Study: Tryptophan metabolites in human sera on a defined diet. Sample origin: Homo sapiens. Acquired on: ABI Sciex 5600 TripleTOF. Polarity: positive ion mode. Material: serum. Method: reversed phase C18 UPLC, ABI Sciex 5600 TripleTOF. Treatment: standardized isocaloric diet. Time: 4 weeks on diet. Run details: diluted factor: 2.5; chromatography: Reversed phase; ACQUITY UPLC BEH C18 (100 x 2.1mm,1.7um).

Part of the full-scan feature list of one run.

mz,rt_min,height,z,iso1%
132.015,4.26,1.2e2,-,-
138.992,4.26,1.2e2,-,-
153.144,4.26,1.2e2,-,-
140.084,4.26,1.2e2,-,-
165.108,4.26,1.1e2,-,-
115.951,4.26,1.1e2,-,-
243.910,4.26,1.1e2,-,-
196.933,4.26,1.1e2,-,-
132.976,4.26,9.2e1,-,-
154.979,4.26,9.1e1,-,-
104.017,4.26,9.1e1,-,-
153.072,4.26,9.0e1,-,-
121.112,4.26,7.8e1,-,-
84.951,4.26,7.6e1,-,-
185.943,4.26,7.4e1,-,-
131.941,4.26,6.9e1,-,-
158.170,4.26,6.8e1,-,-
143.949,4.26,5.7e1,-,-
105.043,4.26,3.9e1,-,-
153.106,4.30,3.6e2,-,-
283.205,4.30,1.2e2,-,-
82.020,4.30,6.4e1,-,-
75.049,4.30,5.3e1,-,-
129.983,4.30,5.1e1,-,-
139.089,4.33,8.0e2,-,-
213.095,4.33,7.1e2,-,-
128.119,4.33,5.1e2,-,-
159.979,4.33,3.7e2,-,-
174.131,4.33,2.8e2,-,-
117.969,4.33,2.7e2,-,-
234.117,4.33,2.3e2,-,-
327.116,4.33,2.3e2,-,-
111.089,4.33,1.5e2,-,-
141.081,4.33,1.4e2,-,-
98.068,4.33,1.2e2,-,-
129.114,4.33,1.1e2,-,-
200.097,4.33,1.1e2,-,-
85.035,4.33,8.7e1,-,-
223.932,4.33,7.5e1,-,-
186.131,4.33,6.9e1,-,-
